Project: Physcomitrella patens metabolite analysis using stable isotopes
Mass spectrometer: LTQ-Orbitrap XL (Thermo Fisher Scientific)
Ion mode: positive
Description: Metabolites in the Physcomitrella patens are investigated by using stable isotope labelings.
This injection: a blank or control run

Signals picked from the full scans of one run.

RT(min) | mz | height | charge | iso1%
29.93 | 257.222 | 2.1e4 | - | -
29.93 | 200.164 | 6.8e3 | - | -
29.93 | 334.241 | 4.7e3 | - | -
29.97 | 378.248 | 1.0e4 | - | -
29.97 | 183.988 | 5.3e3 | - | -
29.97 | 324.238 | 3.8e3 | - | -
30.01 | 293.196 | 1.4e4 | - | -
30.06 | 310.222 | 9.7e3 | - | -
30.06 | 382.280 | 3.1e3 | - | -
30.14 | 216.196 | 2.9e4 | - | -
30.14 | 245.993 | 6.3e3 | - | -
30.14 | 404.246 | 3.8e3 | - | -
30.14 | 138.055 | 3.0e3 | - | -
30.18 | 217.998 | 5.4e3 | - | -
30.18 | 200.990 | 4.4e3 | - | -
30.18 | 199.169 | 3.0e3 | - | -
30.23 | 184.985 | 2.7e4 | - | -
30.23 | 204.967 | 2.6e4 | - | -
30.23 | 170.469 | 1.9e4 | - | -
30.23 | 111.522 | 7.7e3 | - | -
30.23 | 190.951 | 5.2e3 | - | -
30.23 | 306.892 | 4.7e3 | - | -
30.23 | 148.958 | 4.1e3 | - | -
30.31 | 440.267 | 8.8e3 | - | -
30.31 | 372.274 | 5.3e3 | - | -
30.31 | 410.238 | 4.3e3 | - | -
30.31 | 406.262 | 3.0e3 | - | -
30.31 | 266.196 | 3.0e3 | - | -
30.36 | 258.887 | 1.4e4 | - | -
30.36 | 186.981 | 6.7e3 | - | -
30.36 | 225.987 | 6.7e3 | - | -
30.36 | 228.986 | 5.0e3 | - | -
30.36 | 242.035 | 4.5e3 | - | -
30.36 | 183.988 | 4.3e3 | - | -
30.36 | 404.228 | 3.4e3 | - | -
30.40 | 458.278 | 8.8e3 | - | -
30.40 | 309.206 | 7.1e3 | - | -
30.40 | 130.522 | 3.4e3 | - | -
30.44 | 493.017 | 2.0e4 | - | -
30.44 | 128.951 | 7.4e3 | - | -
30.44 | 432.277 | 4.1e3 | - | -
30.44 | 197.622 | 3.7e3 | - | -
30.44 | 285.170 | 2.9e3 | - | -
30.49 | 306.999 | 4.1e3 | - | -
30.49 | 326.254 | 3.5e3 | - | -
30.53 | 285.188 | 5.9e3 | - | -
30.53 | 300.217 | 3.1e3 | - | -
30.57 | 934.421 | 8.0e3 | - | -
30.57 | 422.257 | 4.0e3 | - | -
30.61 | 110.521 | 8.1e3 | - | -
30.66 | 197.626 | 4.0e3 | - | -
30.66 | 195.138 | 3.0e3 | - | -
30.70 | 215.146 | 1.1e4 | - | -
30.70 | 215.128 | 3.3e3 | - | -
30.70 | 143.070 | 3.1e3 | - | -
30.70 | 290.233 | 3.1e3 | - | -
30.74 | 175.096 | 1.3e4 | - | -
30.74 | 336.238 | 6.4e3 | - | -
30.74 | 183.988 | 4.4e3 | - | -
30.74 | 641.202 | 4.0e3 | - | -
30.74 | 253.143 | 3.7e3 | - | -
30.74 | 258.206 | 3.4e3 | - | -
30.78 | 351.198 | 3.7e3 | - | -
30.78 | 102.536 | 3.1e3 | - | -
30.83 | 334.222 | 1.2e4 | - | -
30.83 | 306.191 | 6.8e3 | - | -
30.83 | 578.648 | 3.6e3 | - | -
30.87 | 219.195 | 2.3e4 | - | -
30.87 | 145.122 | 1.9e4 | - | -
30.87 | 110.522 | 9.4e3 | - | -
30.87 | 127.112 | 4.1e3 | - | -
30.87 | 363.061 | 3.0e3 | - | -
30.91 | 112.519 | 2.9e3 | - | -
30.95 | 287.204 | 3.1e3 | - | -
31.00 | 186.959 | 9.4e3 | - | -
31.00 | 228.986 | 5.1e3 | - | -
31.00 | 350.254 | 3.2e3 | - | -
31.08 | 199.169 | 3.5e3 | - | -
31.13 | 354.336 | 3.6e3 | - | -
31.21 | 320.207 | 6.9e3 | - | -
31.21 | 233.175 | 4.9e3 | - | -
31.21 | 493.149 | 4.8e3 | - | -
31.21 | 157.086 | 3.9e3 | - | -
31.21 | 200.991 | 3.6e3 | - | -
31.26 | 320.225 | 4.7e3 | - | -
31.26 | 201.993 | 4.3e3 | - | -
31.26 | 322.222 | 3.8e3 | - | -
31.26 | 246.134 | 3.2e3 | - | -
31.26 | 690.507 | 3.1e3 | - | -
31.30 | 353.214 | 1.2e4 | 1 | 20
31.30 | 434.293 | 5.6e3 | - | -
31.42 | 237.148 | 3.5e3 | - | -
31.51 | 244.195 | 8.1e3 | - | -
31.51 | 258.170 | 5.4e3 | - | -
31.51 | 183.988 | 3.4e3 | - | -
31.51 | 169.122 | 3.3e3 | - | -
31.51 | 102.090 | 3.1e3 | - | -
31.51 | 578.888 | 2.9e3 | - | -
31.55 | 275.233 | 1.7e4 | - | -
31.55 | 227.164 | 6.3e3 | - | -
